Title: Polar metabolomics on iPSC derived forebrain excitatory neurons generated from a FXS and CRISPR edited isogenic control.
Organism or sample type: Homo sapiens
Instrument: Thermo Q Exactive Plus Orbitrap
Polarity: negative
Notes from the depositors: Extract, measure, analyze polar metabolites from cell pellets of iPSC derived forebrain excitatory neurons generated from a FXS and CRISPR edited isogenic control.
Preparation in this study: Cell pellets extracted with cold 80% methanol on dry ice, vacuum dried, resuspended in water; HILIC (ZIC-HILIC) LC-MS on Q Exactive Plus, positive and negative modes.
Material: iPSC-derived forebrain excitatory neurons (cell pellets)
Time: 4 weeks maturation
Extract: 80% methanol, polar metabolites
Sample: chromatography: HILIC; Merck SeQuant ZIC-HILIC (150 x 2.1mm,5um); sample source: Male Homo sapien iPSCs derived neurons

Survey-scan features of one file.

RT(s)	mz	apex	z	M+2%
320	215.082	7.0e4	-	-
320	84.044	6.1e4	-	-
320	112.050	5.1e4	-	-
320	122.966	4.6e4	-	-
320	72.008	4.6e4	-	-
320	168.077	4.4e4	-	-
320	167.107	3.5e4	-	-
320	103.029	3.2e4	-	-
322	215.064	6.3e4	-	-
322	185.154	3.4e4	-	-
323	273.076	5.4e4	-	-
325	71.012	4.6e4	-	-
325	190.081	4.5e4	-	-
325	94.037	3.6e4	-	-
325	127.014	3.4e4	-	-
325	137.054	3.3e4	-	-
325	251.032	5.4e4	-	-
326	235.953	3.3e4	-	-
328	175.024	2.2e5	-	-
328	103.039	1.0e5	-	-
328	243.899	4.8e4	-	-
328	225.926	3.3e4	-	-
329	244.897	3.2e4	-	-
329	281.051	2.1e5	1	-
331	582.150	4.4e4	-	-
332	218.054	1.1e5	-	-
332	299.066	5.3e4	-	-
332	215.104	4.8e4	-	-
332	129.045	3.5e4	-	-
335	117.020	2.3e5	-	-
335	259.068	1.1e5	-	-
335	93.044	1.0e5	-	-
335	170.046	9.4e4	-	-
335	146.046	7.7e4	-	-
335	757.254	7.6e4	-	-
335	187.073	7.2e4	-	-
335	72.992	7.0e4	-	-
335	84.027	6.0e4	-	-
335	217.084	6.0e4	-	-
335	119.034	5.8e4	-	-
335	141.020	5.7e4	-	-
335	126.030	5.6e4	-	-
335	173.065	5.4e4	-	-
335	197.058	5.4e4	-	-
335	125.054	5.2e4	-	-
335	155.065	5.0e4	-	-
335	174.041	5.0e4	-	-
335	123.030	4.9e4	-	-
335	94.037	4.7e4	-	-
335	199.081	4.7e4	-	-
335	216.052	4.7e4	-	-
335	170.071	4.5e4	-	-
335	176.093	4.5e4	-	-
335	276.101	4.5e4	-	-
335	242.068	4.3e4	-	-
335	220.084	4.2e4	-	-
335	149.071	4.2e4	-	-
335	96.044	4.0e4	-	-
335	236.079	3.7e4	-	-
335	155.045	3.6e4	-	-
335	124.059	3.4e4	-	-
335	269.080	3.3e4	-	-
335	120.032	3.3e4	-	-
335	124.014	3.3e4	-	-
336	196.063	2.8e5	-	-
336	154.086	7.2e4	-	-
336	215.068	4.7e4	-	-
336	124.039	4.5e4	-	-
336	103.998	3.8e4	-	-
336	186.041	3.6e4	-	-
338	79.955	2.5e5	-	-
338	221.067	3.4e4	-	-
339	197.069	2.6e5	-	-
339	735.269	4.3e4	-	-
339	456.154	1.0e5	-	-
341	127.075	4.9e4	-	-
342	196.064	2.7e5	-	-
342	237.208	1.8e5	-	-
342	201.089	7.3e4	-	-
342	295.998	6.5e4	-	-
342	193.065	5.0e4	-	-
342	239.068	3.8e4	-	-
342	449.183	3.7e4	-	-
342	113.023	3.3e4	-	-
342	436.179	1.2e5	-	-
342	237.130	9.5e4	-	-
342	237.049	8.6e4	-	-
343	237.054	2.0e5	-	-
343	236.976	1.9e5	-	-
343	130.081	1.6e5	-	-
343	130.093	1.4e5	-	-
343	393.153	1.1e5	-	-
343	182.963	7.3e4	-	-
343	260.077	6.2e4	-	-
343	437.171	6.0e4	-	-
343	239.082	4.8e4	-	-
343	432.155	3.5e4	-	-
344	293.049	5.2e4	-	-
345	129.038	2.6e5	-	-
345	93.970	6.4e4	-	-
345	240.084	5.0e4	-	-
345	200.173	4.2e4	-	-
345	497.154	3.2e4	-	-
345	277.071	4.8e4	-	-
346	218.104	7.9e4	-	-
346	97.162	7.4e4	-	-
346	251.070	6.4e4	-	-
346	108.044	4.9e4	-	-
346	126.055	4.7e4	-	-
346	299.091	4.5e4	-	-
346	253.121	4.5e4	-	-
346	235.076	2.3e5	-	-
346	267.073	6.5e4	-	-
346	278.116	4.3e4	-	-
346	241.092	3.8e4	-	-
348	114.018	2.6e5	-	-
348	117.019	2.4e5	-	-
348	131.083	1.4e5	-	-
348	176.057	1.2e5	-	-
348	94.040	1.1e5	-	-
348	188.093	1.0e5	-	-
348	79.029	9.9e4	-	-
348	219.088	9.9e4	-	-
348	117.045	8.6e4	-	-
348	192.066	5.6e4	-	-
348	227.068	5.0e4	-	-
348	72.008	4.4e4	-	-
349	237.058	1.6e5	-	-
349	237.068	1.3e5	-	-
349	79.953	1.2e5	-	-
349	140.985	9.5e4	-	-
349	158.081	7.2e4	-	-
349	167.107	5.8e4	-	-
349	281.151	4.8e4	-	-
349	237.139	4.5e4	-	-
350	130.929	6.7e4	-	-
350	155.009	6.3e4	-	-
350	237.050	5.5e4	-	-
350	237.038	4.7e4	-	-
350	124.970	4.3e4	-	-
350	337.017	3.7e4	-	-
352	130.082	2.2e5	-	-
352	172.070	9.7e4	-	-
352	160.070	7.1e4	-	-
352	257.115	5.4e4	-	-
352	199.098	5.2e4	-	-
352	73.016	4.6e4	-	-
352	134.054	4.4e4	-	-
352	253.121	4.2e4	-	-
352	127.075	3.6e4	-	-
352	252.089	3.5e4	-	-
352	281.116	3.4e4	-	-
353	151.050	1.1e5	-	-
353	185.046	1.0e5	-	-
353	140.071	9.7e4	-	-
353	158.054	6.7e4	-	-
353	84.019	6.1e4	-	-
353	165.074	5.3e4	-	-
353	195.067	5.2e4	-	-
353	220.084	5.0e4	-	-
353	121.059	4.7e4	-	-
353	126.904	4.4e4	-	-
353	207.088	4.2e4	-	-
353	170.071	3.6e4	-	-
353	257.079	3.4e4	-	-
355	128.071	1.1e5	-	-
355	757.254	8.7e4	-	-
355	79.029	8.4e4	-	-
355	335.068	8.1e4	-	-
355	130.134	7.2e4	-	-
355	513.147	4.6e4	-	-
355	113.023	4.5e4	-	-
355	150.038	3.6e4	-	-
355	236.971	4.1e4	-	-
356	117.020	1.7e5	-	-
356	76.003	1.6e5	-	-
356	140.045	7.9e4	-	-
356	215.068	4.7e4	-	-
356	253.217	3.7e4	-	-
356	383.056	3.3e4	-	-
358	164.065	5.7e4	-	-
358	269.116	5.3e4	-	-
358	217.084	5.1e4	-	-
358	186.066	4.4e4	-	-
358	192.066	4.4e4	-	-
358	242.068	3.8e4	-	-
358	96.044	3.7e4	-	-
358	107.060	3.7e4	-	-
358	139.014	3.7e4	-	-
358	221.104	3.5e4	-	-
358	270.111	3.5e4	-	-
358	271.228	3.2e4	-	-
358	429.119	1.5e5	1	-
358	654.197	1.1e5	1	-
358	419.043	4.4e4	-	-
359	448.180	1.7e5	-	-
359	516.224	5.5e4	-	-
359	106.043	5.3e4	-	-
360	108.032	7.2e4	-	-
360	79.956	6.9e4	-	-
360	142.065	4.3e4	-	-
360	234.100	4.1e4	-	-
360	129.045	4.0e4	-	-
360	194.056	3.8e4	-	-
360	124.039	3.7e4	-	-
360	171.030	3.2e4	-	-
361	489.035	5.3e4	1	15
362	117.020	1.4e5	-	-
362	126.019	1.2e5	-	-
362	116.049	1.2e5	-	-
362	187.072	1.0e5	-	-
362	188.082	4.0e4	-	-
362	151.070	3.5e4	-	-
362	195.067	3.3e4	-	-
362	463.164	2.3e5	1	-
362	485.146	3.7e4	-	-
362	676.179	3.4e4	-	-
363	106.980	2.7e5	-	-
363	144.029	9.9e4	-	-
363	130.092	8.1e4	-	-
363	299.066	6.0e4	-	-
363	165.041	5.5e4	-	-
363	126.055	4.8e4	-	-
363	136.014	3.8e4	-	-
363	176.065	3.6e4	-	-
364	429.154	9.4e4	1	-
365	225.064	2.6e5	1	-
365	84.044	8.7e4	-	-
365	406.127	8.1e4	1	23
365	414.171	4.6e4	1	-
365	281.051	3.8e4	-	-
365	263.105	3.2e4	-	-
365	192.077	3.2e4	-	-
365	418.103	3.2e4	-	-
368	124.990	9.2e4	-	-
368	158.060	8.9e4	-	-
368	104.034	8.7e4	-	-
368	265.057	8.6e4	1	-
368	215.023	7.5e4	-	-
368	151.039	3.9e4	-	-
368	288.060	3.3e4	-	-
368	338.073	3.3e4	-	-
369	231.023	1.6e5	-	-
369	93.044	1.1e5	-	-
369	144.045	1.1e5	-	-
369	438.080	9.9e4	-	-
369	315.081	3.6e4	-	-
369	168.027	3.2e4	-	-
371	207.545	1.1e5	-	-
371	119.034	1.0e5	-	-
371	174.055	4.4e4	-	-
372	77.968	3.2e4	-	-
373	167.057	8.9e4	-	-
373	189.040	8.1e4	-	-
373	97.003	5.6e4	-	-
373	84.027	5.1e4	-	-
373	214.109	4.4e4	-	-
373	137.071	4.0e4	-	-
373	168.041	3.9e4	-	-
373	151.070	3.5e4	-	-
373	123.066	3.4e4	-	-
375	239.105	1.4e5	-	-
375	191.093	1.3e5	-	-
375	143.035	1.1e5	-	-
375	176.057	9.8e4	-	-
375	118.003	9.0e4	-	-
375	172.051	8.9e4	-	-
375	267.066	8.5e4	-	-
375	182.056	8.3e4	-	-
375	226.084	5.4e4	-	-
375	135.038	4.9e4	-	-
375	170.071	4.7e4	-	-
375	123.038	4.7e4	-	-
375	136.014	4.7e4	-	-
375	141.029	4.4e4	-	-
375	283.096	4.3e4	-	-
375	102.018	4.3e4	-	-
375	238.085	4.2e4	-	-
375	171.030	4.1e4	-	-
375	96.044	4.0e4	-	-
375	152.082	3.9e4	-	-
375	186.041	3.9e4	-	-
375	139.014	3.9e4	-	-
375	149.071	3.6e4	-	-
375	191.019	3.6e4	-	-
375	256.095	3.2e4	-	-
375	139.061	3.2e4	-	-
375	460.062	3.6e4	1	-
376	192.066	4.7e4	-	-
376	207.088	4.0e4	-	-
378	199.073	1.1e5	-	-
378	176.082	9.5e4	-	-
378	201.089	7.6e4	-	-
378	74.992	6.6e4	-	-
378	168.049	5.4e4	-	-
378	195.067	4.7e4	-	-
378	126.030	4.3e4	-	-
378	199.081	4.2e4	-	-
378	189.089	4.0e4	-	-
378	206.068	3.5e4	-	-
379	155.045	1.6e5	-	-
379	117.020	1.5e5	-	-
379	194.905	8.1e4	-	-
379	147.055	6.8e4	-	-
379	131.043	5.9e4	-	-
379	119.043	5.8e4	-	-
379	190.062	5.7e4	-	-
379	181.051	5.4e4	-	-
379	131.060	4.9e4	-	-
379	192.077	4.2e4	-	-
379	119.035	3.9e4	-	-
379	94.037	3.8e4	-	-
379	107.060	3.7e4	-	-
381	205.092	6.4e4	-	-
381	145.061	4.4e4	-	-
382	180.033	4.8e4	-	-
382	90.932	4.2e4	-	-
382	222.915	4.0e4	-	-
384	162.959	1.8e5	-	-
384	116.927	1.6e5	-	-
384	180.957	4.9e4	-	-
384	243.062	3.7e4	-	-
384	163.039	3.5e4	-	-
385	268.925	3.9e4	-	-
387	228.932	1.2e5	-	-
387	206.046	8.0e4	-	-
387	156.942	7.7e4	-	-
387	154.086	5.9e4	-	-
387	115.002	5.6e4	-	-
387	240.871	4.2e4	-	-
387	137.939	3.4e4	-	-
387	132.867	3.3e4	-	-
388	312.012	5.0e4	-	-
388	150.041	3.4e4	-	-
389	117.020	1.3e5	-	-
389	208.062	4.3e4	-	-
389	188.939	4.1e4	-	-
389	149.071	4.1e4	-	-
389	71.012	3.9e4	-	-
390	322.069	6.1e4	-	-
391	136.039	3.4e4	-	-
392	187.073	6.6e4	-	-
392	151.025	6.4e4	-	-
392	97.003	5.9e4	-	-
392	116.065	5.0e4	-	-
392	140.977	3.3e4	-	-
394	76.003	1.1e5	-	-
394	203.057	9.6e4	-	-
394	241.084	9.3e4	-	-
394	137.046	9.2e4	-	-
394	191.019	7.9e4	-	-
394	122.966	7.6e4	-	-
394	174.041	6.0e4	-	-
394	168.041	4.9e4	-	-
394	141.020	4.2e4	-	-
394	124.006	3.6e4	-	-
394	217.109	3.5e4	-	-
394	113.023	3.4e4	-	-
394	290.037	3.4e4	-	-
395	116.066	1.2e5	-	-
395	142.998	3.9e4	-	-
397	201.049	7.6e4	-	-
397	152.995	6.0e4	-	-
397	265.148	5.3e4	-	-
397	127.075	4.9e4	-	-
397	262.029	4.7e4	-	-
397	116.033	4.4e4	-	-
398	117.020	2.1e5	-	-
398	158.035	1.3e5	-	-
398	132.019	1.2e5	-	-
398	151.061	1.1e5	-	-
398	226.073	1.0e5	-	-
398	135.019	1.0e5	-	-
398	212.057	9.0e4	-	-
398	115.014	8.8e4	-	-
398	117.068	8.7e4	-	-
398	217.072	8.5e4	-	-
398	221.154	8.2e4	-	-
398	156.063	7.1e4	-	-
398	197.057	6.9e4	-	-
398	92.032	6.3e4	-	-
398	153.030	6.3e4	-	-
398	238.073	6.2e4	-	-
398	226.996	5.8e4	-	-
398	126.055	5.7e4	-	-
398	215.068	5.5e4	-	-
398	231.088	5.3e4	-	-
398	250.085	5.1e4	-	-
398	178.073	4.8e4	-	-
398	137.054	4.6e4	-	-
398	77.968	4.5e4	-	-
398	174.030	4.4e4	-	-
398	180.041	4.3e4	-	-
398	151.070	4.2e4	-	-
398	84.027	4.2e4	-	-
398	268.096	4.1e4	-	-
398	280.096	4.1e4	-	-
398	174.954	3.7e4	-	-
398	174.061	3.7e4	-	-
398	245.079	3.5e4	-	-
